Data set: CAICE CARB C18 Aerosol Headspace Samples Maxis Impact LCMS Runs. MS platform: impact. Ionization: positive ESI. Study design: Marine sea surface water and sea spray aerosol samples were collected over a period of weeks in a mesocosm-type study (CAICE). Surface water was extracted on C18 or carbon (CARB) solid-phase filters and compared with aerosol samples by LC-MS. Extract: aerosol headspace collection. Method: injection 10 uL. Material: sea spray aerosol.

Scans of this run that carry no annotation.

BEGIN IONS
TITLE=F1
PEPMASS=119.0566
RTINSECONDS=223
119.0589 100
92.0501 17
93.0565 9
END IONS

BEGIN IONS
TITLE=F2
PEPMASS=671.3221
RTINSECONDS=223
609.7070 100
500.3860 97
613.3458 94
286.0431 90
413.2137 89
523.0609 89
300.1431 87
357.1414 87
431.1539 87
388.0262 86
447.1596 86
440.1105 84
267.1062 83
311.1529 83
129.0653 81
311.0021 81
336.1950 81
376.1709 81
END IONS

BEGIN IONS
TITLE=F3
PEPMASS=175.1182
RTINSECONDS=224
132.0682 100
131.0605 33
145.0766 17
133.0708 15
119.0578 14
147.0823 8
146.0841 8
161.0280 5
109.1069 4
117.0559 4
63.9003 4
124.0831 4
82.0822 4
111.0347 4
118.0899 4
71.9393 3
157.0847 3
159.0935 3
END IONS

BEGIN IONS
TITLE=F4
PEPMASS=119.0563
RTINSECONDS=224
119.0600 100
91.0418 12
98.9877 11
92.0462 10
116.1273 10
111.8956 8
END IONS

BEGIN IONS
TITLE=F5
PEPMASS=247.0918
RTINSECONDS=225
129.0457 100
119.0613 94
220.0879 43
130.0447 25
147.0546 20
102.0334 16
145.0757 11
245.1649 10
92.0476 9
221.0904 9
133.0734 8
131.0609 8
211.0641 7
245.0805 7
120.0599 6
123.0842 6
169.0819 6
170.0891 6
END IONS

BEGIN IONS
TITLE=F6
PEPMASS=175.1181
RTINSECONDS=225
132.0686 100
131.0616 25
145.0759 14
119.0598 13
157.0715 9
159.0905 9
146.0879 9
139.0074 7
133.0731 7
118.0525 6
173.1068 5
132.9507 4
134.9623 3
163.0049 3
135.0108 3
94.9752 3
65.9223 3
110.9740 3
END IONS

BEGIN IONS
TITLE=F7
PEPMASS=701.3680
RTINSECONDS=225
273.0674 100
201.1240 92
269.0339 74
370.1251 67
178.1101 66
335.0551 66
417.0023 66
122.0690 62
557.1450 60
419.1288 59
449.1555 59
276.1451 58
383.1456 58
415.1364 58
529.2463 58
611.3439 58
169.9968 57
241.9960 57
END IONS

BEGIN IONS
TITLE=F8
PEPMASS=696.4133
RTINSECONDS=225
133.0874 100
247.0976 82
177.1112 81
369.1960 76
353.2188 65
270.0950 62
334.0367 52
523.2116 46
372.1129 44
446.1304 43
89.0622 41
434.2112 41
213.0618 40
278.1580 40
241.1151 39
291.1139 39
322.0758 39
375.2269 39
END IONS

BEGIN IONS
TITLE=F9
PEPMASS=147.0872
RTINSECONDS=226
132.0684 100
131.0605 78
145.0771 22
119.0610 14
133.0707 6
118.0600 4
120.0734 4
92.0473 4
104.0474 4
129.0475 3
131.0885 3
134.0620 3
88.9234 3
68.0136 2
102.0361 2
117.0550 2
128.0502 2
END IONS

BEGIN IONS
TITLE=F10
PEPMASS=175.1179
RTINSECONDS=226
132.0687 100
131.0594 43
145.0770 27
133.0728 15
119.0627 15
98.9751 8
147.0916 7
123.0796 7
146.0832 6
160.0932 6
157.0694 5
104.0480 5
109.0655 5
116.9793 5
124.9953 5
120.0669 4
143.0717 4
134.1135 4
END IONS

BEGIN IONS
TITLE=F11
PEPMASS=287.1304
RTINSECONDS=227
215.1190 100
247.0994 88
173.1087 82
172.1008 44
285.1595 42
133.0753 40
111.0779 31
174.1134 20
153.0909 18
157.0768 18
184.0962 15
269.1308 15
227.1201 14
245.0838 13
267.1856 13
145.0757 12
197.1095 12
216.1224 12
END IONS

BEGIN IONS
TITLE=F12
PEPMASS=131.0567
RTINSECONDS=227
104.0483 100
118.0524 55
92.0468 28
105.0534 22
102.0339 19
97.9636 19
61.9880 14
58.0610 13
65.0420 13
119.0840 13
129.0451 13
57.0140 12
117.0420 11
75.0954 11
69.0574 11
106.0625 11
99.9378 8
END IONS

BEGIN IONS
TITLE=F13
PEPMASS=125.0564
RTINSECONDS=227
118.0531 100
104.0488 23
91.0412 15
119.0558 12
117.0434 5
105.0499 1
114.1493 1
86.9819 1
END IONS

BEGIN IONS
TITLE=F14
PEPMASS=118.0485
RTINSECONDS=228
92.0484 100
118.0513 71
57.0666 36
79.0390 36
50.9664 32
91.0416 29
104.0589 27
END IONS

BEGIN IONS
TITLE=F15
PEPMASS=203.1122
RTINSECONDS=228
159.0916 100
185.1088 69
143.0604 50
157.0783 24
133.0766 22
158.0842 21
131.0614 21
146.0878 16
119.0581 15
160.0960 15
132.0693 14
186.1094 14
156.0684 13
130.0420 12
145.0812 10
92.0504 9
155.0593 9
102.0328 8
END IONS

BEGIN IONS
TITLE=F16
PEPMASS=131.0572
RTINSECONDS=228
131.0599 100
92.0493 22
104.0480 21
118.0505 20
105.0423 6
110.8986 6
106.0666 6
62.9973 5
120.0351 5
55.0490 5
119.0557 5
129.0970 5
102.0321 5
71.0665 5
91.0513 5
105.0574 4
123.0552 4
END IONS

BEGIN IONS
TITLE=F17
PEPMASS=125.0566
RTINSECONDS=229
118.0527 100
104.0484 24
119.0577 14
91.0409 12
117.0432 7
105.0525 3
120.0625 2
84.9096 2
64.9522 2
108.0687 1
106.0584 1
108.0108 1
68.0578 1
72.0473 1
END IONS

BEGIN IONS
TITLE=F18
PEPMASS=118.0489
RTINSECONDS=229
92.0495 100
91.0413 84
107.1343 49
98.9739 34
102.0220 34
END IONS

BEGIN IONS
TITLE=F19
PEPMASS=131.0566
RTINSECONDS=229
92.0474 100
118.0504 84
62.0428 45
70.9106 43
106.0624 43
105.0590 40
115.0539 38
119.0600 38
94.1318 37
104.0458 37
129.0608 35
64.0338 34
118.0726 34
107.0663 32
102.0300 31
120.1212 28
92.9012 27
49.0787 26
END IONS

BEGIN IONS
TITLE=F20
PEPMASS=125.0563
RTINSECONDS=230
118.0520 100
104.0492 21
91.0404 18
119.0576 9
117.0454 8
54.0282 6
92.0464 6
72.8886 6
108.8764 6
76.9193 5
105.0539 5
120.1605 5
117.9192 4
END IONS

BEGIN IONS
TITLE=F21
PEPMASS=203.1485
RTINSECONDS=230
132.0685 100
145.0769 48
131.0597 30
185.1089 14
133.0735 14
146.0826 12
144.0670 9
170.0856 6
157.0790 6
169.0759 6
158.0961 6
159.0936 5
119.0603 5
183.0908 4
160.0917 4
134.0737 3
143.0631 3
163.0160 3
END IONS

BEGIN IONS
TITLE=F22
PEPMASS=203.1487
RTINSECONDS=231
132.0687 100
145.0770 58
185.1086 37
169.0755 28
133.0743 21
131.0598 20
143.0600 17
144.0675 11
170.0820 10
146.0816 10
119.0605 9
129.0440 7
118.0628 6
157.0752 5
134.0774 5
158.0970 4
130.0385 4
159.0948 4
END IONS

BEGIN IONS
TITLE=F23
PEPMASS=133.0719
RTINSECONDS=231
92.0502 100
131.0614 49
91.0417 47
52.9185 38
54.9133 36
97.9910 36
118.0483 34
51.8977 33
78.0343 33
93.0469 25
96.9524 23
100.0987 22
END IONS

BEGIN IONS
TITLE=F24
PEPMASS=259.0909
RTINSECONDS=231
211.1223 100
145.0759 60
213.1447 57
133.0762 52
132.0673 47
171.0907 44
123.0801 42
184.1017 41
197.1083 41
223.1228 36
131.0605 34
185.1084 33
98.9724 33
196.1001 32
187.1212 31
183.0926 30
159.0956 27
146.0873 27
END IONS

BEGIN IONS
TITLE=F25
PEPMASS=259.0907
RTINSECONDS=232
98.9735 100
133.0761 53
197.1068 53
211.1250 46
213.1402 44
241.1341 42
215.1165 40
183.0892 39
196.1018 38
171.0930 35
172.0983 32
143.0606 28
186.1261 27
173.1066 26
156.0571 25
216.1266 25
199.1245 25
210.1157 25
END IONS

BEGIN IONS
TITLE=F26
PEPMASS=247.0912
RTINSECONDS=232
131.0609 100
201.1386 14
129.0467 12
227.1537 10
132.0673 10
133.0773 10
220.0874 9
145.0757 9
165.0914 8
109.0637 8
245.1664 8
104.0481 7
159.0968 7
156.0560 7
107.0868 6
187.1160 6
123.0785 5
183.0878 5
END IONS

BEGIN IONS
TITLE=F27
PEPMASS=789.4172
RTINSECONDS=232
280.0945 100
329.1297 82
672.0413 74
520.9890 72
470.2325 71
618.5871 71
787.3848 71
133.0883 69
512.1441 69
541.9985 68
769.3101 68
179.1072 65
403.1018 65
615.1940 65
357.2615 64
272.1050 63
337.1399 63
181.0927 61
END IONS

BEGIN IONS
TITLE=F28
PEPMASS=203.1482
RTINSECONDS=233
132.0676 100
145.0755 80
159.0913 54
133.0753 48
119.0594 37
185.1073 36
131.0563 34
158.0799 34
146.0902 32
144.0647 30
98.9738 27
118.0466 27
145.0119 27
143.0609 25
170.0821 23
186.1113 23
118.0660 22
157.0776 20
END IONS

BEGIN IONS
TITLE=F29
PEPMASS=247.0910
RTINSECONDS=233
131.0598 100
229.1727 30
211.0843 24
220.0854 19
203.1010 19
104.0488 18
159.0898 18
137.1010 15
119.0581 14
145.0829 13
157.0755 12
139.0025 12
132.0681 11
229.1290 11
129.0441 11
146.0864 10
159.0330 10
121.0800 10
END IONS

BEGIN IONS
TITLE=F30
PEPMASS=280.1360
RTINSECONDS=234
238.1335 100
264.1134 83
265.1166 69
222.1035 64
237.1281 54
197.1086 53
196.0965 43
220.0990 42
236.1203 41
239.1264 40
223.1058 39
195.0928 38
221.1060 35
131.0618 35
263.1163 32
263.1410 31
225.1017 29
246.1026 29
END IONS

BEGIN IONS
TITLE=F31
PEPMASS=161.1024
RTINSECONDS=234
132.0676 100
131.0609 68
145.0757 51
159.0882 28
119.0606 26
133.0697 21
118.0512 19
130.0491 18
157.0745 17
143.0626 17
146.0817 13
123.0486 12
144.0648 11
116.0459 10
117.0557 10
156.0649 10
98.9766 9
111.0158 9
END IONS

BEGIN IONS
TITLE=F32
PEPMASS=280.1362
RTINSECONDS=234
237.1204 100
264.1166 78
238.1335 64
265.1140 46
236.1169 42
263.1177 42
98.9743 40
219.0932 38
198.1148 35
159.0005 35
133.0770 34
221.1060 34
206.0749 32
220.1035 32
196.1026 28
106.0625 26
120.0785 26
62.0914 25
END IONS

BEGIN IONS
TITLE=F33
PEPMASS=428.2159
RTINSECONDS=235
425.2201 100
203.1175 48
285.1225 48
209.0500 43
419.2141 43
305.1734 42
277.1081 41
200.1155 40
268.1539 40
152.0648 39
225.1466 38
269.0599 35
175.1113 34
213.1429 34
263.1754 34
297.0678 34
391.2016 34
119.0839 33
END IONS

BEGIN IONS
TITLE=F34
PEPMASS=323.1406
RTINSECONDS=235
131.0598 100
145.0765 89
205.0979 50
119.0609 33
132.0652 25
146.0778 18
133.0762 17
159.0907 12
321.1720 10
321.1501 10
161.0777 10
199.0872 9
175.0871 8
198.0057 8
140.9932 8
196.1047 8
137.0378 7
109.0758 7
END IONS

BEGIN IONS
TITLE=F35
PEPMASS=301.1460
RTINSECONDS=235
283.1458 100
225.1034 87
165.0918 65
123.0804 34
241.1348 31
226.1087 21
223.1242 20
284.1487 17
197.1099 14
183.0925 14
199.1241 13
119.0596 10
166.0933 8
242.1403 7
145.0760 7
184.0985 7
259.0975 6
224.1267 5
END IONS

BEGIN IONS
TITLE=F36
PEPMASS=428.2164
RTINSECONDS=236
131.0609 100
252.0688 57
133.0820 57
145.0781 56
357.1848 54
227.0707 54
223.1252 49
397.1159 49
279.0963 48
359.2267 48
119.0896 47
119.0654 46
393.2498 46
245.1318 46
269.1285 46
383.1455 46
97.0681 45
196.0965 45
END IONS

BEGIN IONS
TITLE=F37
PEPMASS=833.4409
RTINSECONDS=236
259.0929 100
608.9662 49
413.0443 47
546.1365 47
564.4203 45
427.1912 45
541.3049 45
446.9287 43
542.4899 43
708.2682 43
509.0802 42
791.5259 41
350.1823 41
469.0651 41
495.2840 41
550.0378 41
648.1428 41
732.9617 41
END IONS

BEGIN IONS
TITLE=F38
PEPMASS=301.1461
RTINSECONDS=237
225.1040 100
165.0923 88
283.1455 88
241.1343 31
226.1100 30
223.1230 25
123.0803 23
183.0922 18
197.1092 16
284.1505 16
199.1254 13
133.0759 11
119.0597 11
166.0978 10
185.1090 9
184.1026 7
145.0759 7
259.0971 5
END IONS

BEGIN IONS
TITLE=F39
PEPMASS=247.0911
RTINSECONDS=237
245.1660 100
131.0601 71
145.0767 49
132.0681 40
133.0768 25
104.0474 21
119.0601 21
129.0469 14
146.0839 14
245.1322 13
172.1008 11
182.0831 11
184.1013 10
158.0852 10
130.1634 10
245.0899 10
156.0738 10
203.9473 10
END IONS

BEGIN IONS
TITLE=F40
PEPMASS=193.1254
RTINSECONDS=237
150.0922 100
149.0232 48
134.0570 26
132.9595 18
174.0952 16
108.0829 15
143.0027 13
105.0613 13
107.0717 13
145.0767 11
151.0953 11
131.9574 11
149.0833 10
103.0955 10
144.0700 9
147.0658 9
160.1096 9
93.0662 9
END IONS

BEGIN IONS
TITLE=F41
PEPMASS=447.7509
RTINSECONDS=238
133.0871 100
262.1291 52
259.0992 49
240.1212 48
131.0626 46
218.0993 40
155.0992 39
102.0636 38
446.2014 35
144.0763 34
177.1193 33
331.1756 31
251.1172 29
263.1192 27
279.1284 26
138.0711 25
167.0950 25
191.0719 24
END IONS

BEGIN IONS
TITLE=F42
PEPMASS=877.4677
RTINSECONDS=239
259.0997 100
632.1237 93
389.0613 88
358.1194 85
498.1736 84
220.1440 79
506.7721 79
577.2242 79
587.0309 77
204.1358 75
322.1935 73
676.0950 73
614.9579 71
133.0892 70
150.0674 70
343.0739 70
370.0217 70
434.1323 70
END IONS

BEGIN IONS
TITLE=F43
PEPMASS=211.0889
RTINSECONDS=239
184.0883 100
194.0751 85
157.0731 48
119.0558 47
183.0810 45
183.0852 41
140.9634 40
86.9837 39
168.0710 39
196.1021 38
91.0494 37
183.1066 37
123.0839 37
144.0271 37
131.0634 36
118.0662 34
130.9668 33
162.0111 31
END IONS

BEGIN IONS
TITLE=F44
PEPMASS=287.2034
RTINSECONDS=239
145.0769 100
271.1829 84
146.0833 61
217.1713 55
243.1876 43
159.0945 42
132.0684 37
247.1008 33
109.0628 27
272.1890 19
229.1712 19
285.0699 19
134.0789 17
133.0718 15
227.1186 15
173.1052 14
187.1177 14
230.1719 13
END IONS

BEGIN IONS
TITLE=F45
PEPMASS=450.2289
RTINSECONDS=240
241.1018 100
144.0771 95
159.1098 86
223.0613 83
133.0355 64
417.2052 63
221.1281 55
145.0455 52
233.0111 52
233.0776 52
448.2643 52
189.1936 51
159.0900 50
163.0322 50
199.0929 50
190.9812 48
429.2176 48
261.0855 47
END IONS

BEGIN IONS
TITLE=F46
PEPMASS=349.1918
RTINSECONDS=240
259.0992 100
239.1309 24
260.1008 19
238.1203 16
253.1454 10
258.0901 9
107.0601 8
223.1000 7
240.1319 6
252.1373 5
213.1118 5
131.0636 5
331.1875 5
224.1003 4
236.1111 4
196.0924 4
254.1496 4
200.1322 4
END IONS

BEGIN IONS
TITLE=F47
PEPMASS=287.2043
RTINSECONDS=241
184.1706 100
146.0843 60
145.0760 39
229.1705 26
271.1827 16
217.1689 16
131.9487 15
159.0937 13
187.1208 12
147.0648 11
185.1698 11
243.1872 10
285.1956 10
227.0524 9
119.0615 9
269.1852 9
127.1132 9
181.0526 8
END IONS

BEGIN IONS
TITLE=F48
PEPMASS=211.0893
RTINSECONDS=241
131.0588 100
165.0535 87
171.0951 83
130.9656 72
143.0582 72
123.0772 71
131.0019 70
140.9650 69
189.0403 69
111.0837 66
161.1263 66
167.0609 66
194.0725 65
106.0727 64
132.0660 64
184.0873 64
127.0086 63
156.0706 63
END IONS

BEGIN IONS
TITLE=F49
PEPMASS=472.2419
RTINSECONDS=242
133.0872 100
470.2491 72
144.0791 68
241.0775 62
469.2480 61
177.1130 59
469.7458 52
221.1316 51
337.1401 47
454.3114 46
131.0594 46
259.0900 45
61.9316 43
126.1317 43
186.1154 41
392.2014 40
414.1967 39
233.0320 38
END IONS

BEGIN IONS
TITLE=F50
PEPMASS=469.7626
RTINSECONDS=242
133.0858 100
102.0682 78
177.1146 59
144.0782 52
131.0598 42
219.1124 38
467.2234 35
161.0733 34
453.2778 32
235.1343 30
225.1124 29
215.1479 28
333.0922 28
331.1786 27
394.1689 27
196.0862 27
259.1039 26
347.1670 26
END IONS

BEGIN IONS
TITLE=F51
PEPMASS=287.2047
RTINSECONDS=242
184.1679 100
145.0763 72
146.0843 64
247.1023 54
229.1700 47
271.2163 37
132.9622 33
191.1021 33
159.0960 32
133.0777 30
119.0582 29
217.1681 29
147.0956 29
123.0772 28
181.0490 28
193.0351 23
132.0659 22
183.0409 22
END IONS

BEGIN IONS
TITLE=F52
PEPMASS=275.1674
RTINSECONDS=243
119.0610 100
257.1664 97
172.1006 44
258.1683 28
173.1075 22
159.0928 18
132.0698 18
273.1962 17
229.1351 15
171.0940 13
120.0644 13
132.9579 13
157.0781 12
146.0851 12
145.0769 12
185.1100 10
255.1882 8
245.1653 8
END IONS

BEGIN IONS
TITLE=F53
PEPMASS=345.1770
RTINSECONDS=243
259.0999 100
273.1700 20
260.1025 12
258.0909 11
343.1656 10
146.0858 9
232.0880 8
229.1365 7
211.0607 7
157.0791 7
195.0959 7
274.1740 7
133.0720 6
169.0724 6
147.0925 6
227.1219 6
213.1081 6
253.1529 6
END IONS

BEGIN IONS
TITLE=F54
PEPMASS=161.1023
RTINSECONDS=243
132.0682 100
159.0921 67
131.0602 42
145.0738 30
144.0734 24
91.0494 23
119.0611 20
98.9700 17
146.0861 16
158.0801 15
97.9911 14
130.0432 13
119.0861 13
152.0006 12
120.9991 12
115.0554 12
133.0011 12
102.0140 12
END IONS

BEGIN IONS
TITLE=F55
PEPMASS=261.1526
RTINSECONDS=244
133.0759 100
119.0607 58
121.0763 56
135.0927 44
98.9748 29
145.0739 23
259.1479 21
243.1505 17
131.0605 14
120.0672 12
173.1104 12
146.0774 12
185.1061 12
132.0681 11
136.0937 11
94.0625 11
118.0635 10
215.1268 9
END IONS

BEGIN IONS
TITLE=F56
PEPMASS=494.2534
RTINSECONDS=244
133.0850 100
491.7632 86
177.1123 82
311.1895 77
144.0778 76
131.0581 69
209.1324 66
188.1022 66
292.0646 66
375.1870 57
361.1941 53
247.1004 50
145.0224 47
166.0924 47
178.0153 47
201.1042 47
251.1320 47
218.0307 45
END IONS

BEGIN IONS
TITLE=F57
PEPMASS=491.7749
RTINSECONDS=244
166.0902 100
177.1148 88
490.2516 76
144.0779 68
221.1423 63
159.0916 61
435.2339 61
133.0850 58
313.0749 58
131.0645 55
249.1092 55
309.1710 54
145.0815 52
281.1458 49
491.7731 48
102.0683 44
116.9603 42
120.1017 42
END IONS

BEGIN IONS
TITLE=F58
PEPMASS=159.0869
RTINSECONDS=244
132.0669 100
119.0601 74
118.0625 69
131.0602 36
143.0602 36
117.0566 35
144.0652 31
157.0810 23
102.0349 23
116.9852 17
133.0744 15
131.1090 14
92.0514 14
91.0527 12
89.0340 11
123.0641 11
156.0355 11
130.0681 11
END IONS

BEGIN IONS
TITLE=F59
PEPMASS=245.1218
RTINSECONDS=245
119.0607 100
132.0676 54
199.1232 39
215.1172 39
171.0910 29
182.0791 27
197.1039 25
229.1730 25
131.0584 24
169.0809 22
120.0656 22
225.1377 20
145.0745 18
187.0893 17
183.0890 17
155.0683 17
97.0602 16
173.1040 16
END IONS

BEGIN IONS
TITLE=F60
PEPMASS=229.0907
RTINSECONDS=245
169.0776 100
183.0930 83
184.1006 66
123.0805 61
121.1010 24
149.0965 22
211.0869 19
168.0700 18
145.1012 16
170.0810 15
182.0817 13
130.0785 12
109.0639 11
105.0694 10
185.1029 10
107.0873 9
229.0935 9
150.0965 9
END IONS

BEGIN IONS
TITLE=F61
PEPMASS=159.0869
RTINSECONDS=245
132.0690 100
131.0612 76
133.0778 51
118.0632 47
119.0615 36
145.0754 25
157.0779 25
143.0591 21
104.0497 19
117.0564 18
146.0830 16
144.0715 13
114.0303 12
130.0614 12
91.0559 12
86.0386 11
143.0406 11
130.0408 11
END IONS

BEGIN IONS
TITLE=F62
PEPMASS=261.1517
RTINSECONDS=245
133.0742 100
121.0738 82
98.9759 58
259.1032 44
135.0921 41
119.0591 38
131.0619 32
259.1479 32
183.0922 29
184.0945 28
146.0833 26
170.0818 25
198.0694 22
177.0198 22
145.0764 22
172.1010 21
182.0859 21
243.1514 21
END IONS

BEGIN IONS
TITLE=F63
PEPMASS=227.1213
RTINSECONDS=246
123.0804 100
183.0927 27
149.0956 25
211.0871 24
169.0786 23
121.1012 22
105.0686 16
145.1013 14
107.0853 12
119.0872 11
184.0998 11
135.0795 10
168.0694 9
191.1101 9
173.0964 9
109.0627 8
182.0873 8
135.1135 8
END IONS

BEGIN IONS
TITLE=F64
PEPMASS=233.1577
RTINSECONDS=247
132.0686 100
215.1556 98
145.0756 38
131.0611 36
216.1592 21
171.0929 17
172.0986 13
158.0847 10
133.0750 8
146.0819 6
173.1090 6
119.0604 5
159.0931 4
217.1629 4
157.0753 4
132.9590 3
180.0268 3
104.0482 3
END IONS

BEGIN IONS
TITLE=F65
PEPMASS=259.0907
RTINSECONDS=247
133.0761 100
121.0761 49
243.1513 42
135.0919 28
119.0591 28
98.9740 26
225.1423 24
173.1089 18
171.0939 15
120.0684 14
123.0835 13
150.9652 12
172.0963 12
132.0641 12
159.0941 12
132.9550 11
199.1237 11
116.9861 10
END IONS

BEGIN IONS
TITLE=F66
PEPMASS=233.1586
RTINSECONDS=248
132.0682 100
215.1557 89
131.0612 36
145.0758 26
171.0914 14
216.1585 10
172.0978 10
158.0833 9
157.0762 8
159.0928 6
133.0741 6
146.0811 6
173.1031 5
119.0618 5
145.1053 3
217.1617 3
112.9963 2
147.0849 2
END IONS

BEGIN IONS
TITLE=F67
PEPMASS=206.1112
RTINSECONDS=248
150.0913 100
134.0627 87
149.0832 87
106.0676 82
164.1112 42
159.0907 38
107.0742 37
174.1057 37
163.1021 34
108.0758 30
146.0987 30
157.0480 29
109.0633 28
120.0899 28
143.0549 28
124.0476 28
173.0789 28
56.9194 27
END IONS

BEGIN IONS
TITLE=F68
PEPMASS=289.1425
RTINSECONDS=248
247.0999 100
119.0616 44
249.1082 24
132.0652 20
209.1133 17
287.2164 17
131.0570 16
203.1061 15
261.1168 15
173.1035 15
287.1423 15
171.0928 14
143.0547 14
255.1944 13
246.0869 13
287.1747 12
169.0722 11
225.1383 11
END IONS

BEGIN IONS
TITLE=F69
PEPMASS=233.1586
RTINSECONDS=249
132.0684 100
215.1563 74
159.0909 40
185.1084 39
216.1590 31
145.0752 26
158.0854 26
131.0608 26
157.0763 18
133.0734 17
171.0963 15
166.9452 14
172.1016 14
186.1092 13
174.1284 13
213.1076 12
119.0608 11
131.9482 11
END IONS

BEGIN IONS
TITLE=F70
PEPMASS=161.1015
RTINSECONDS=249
132.0687 100
131.0617 90
145.0776 51
119.0584 25
146.0838 17
154.0273 15
130.0499 15
137.0284 15
159.0923 13
99.8661 12
139.0049 12
126.0445 12
157.0181 12
105.0735 12
147.0894 12
79.1132 11
143.0765 11
97.0464 11
END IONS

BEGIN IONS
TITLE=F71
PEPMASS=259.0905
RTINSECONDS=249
239.1190 100
257.1304 91
98.9738 29
119.0620 23
196.1040 19
215.1220 19
133.0782 17
132.0697 16
145.0725 14
116.0501 13
143.0655 13
172.1017 13
240.1199 12
159.0907 11
146.0870 10
195.0982 10
185.1102 10
183.0957 10
END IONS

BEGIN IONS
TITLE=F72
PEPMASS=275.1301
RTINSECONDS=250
229.1345 100
186.1153 36
211.1242 26
230.1373 25
171.0930 22
172.0998 18
213.1385 17
143.0608 12
145.0773 8
159.0941 7
131.0613 7
214.1460 7
196.1010 7
239.1141 6
273.1635 6
119.0596 5
183.0928 5
146.0831 4
END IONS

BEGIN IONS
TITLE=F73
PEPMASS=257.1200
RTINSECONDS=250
239.1187 100
132.9580 27
215.1209 19
173.9671 16
131.9497 16
98.9742 15
197.0709 15
240.1188 14
173.1078 13
142.9525 12
159.0905 12
131.0601 11
213.1000 10
255.1072 10
157.0724 10
114.9462 10
199.1267 9
119.0612 9
END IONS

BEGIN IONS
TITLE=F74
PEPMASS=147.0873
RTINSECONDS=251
132.0683 100
131.0606 54
119.0606 23
118.0504 8
133.0698 7
120.8700 2
62.0475 2
104.0480 2
87.9434 2
74.0358 2
86.9355 2
67.9119 2
105.0403 2
117.0616 2
112.9667 2
131.0292 2
145.0818 2
111.8934 2
END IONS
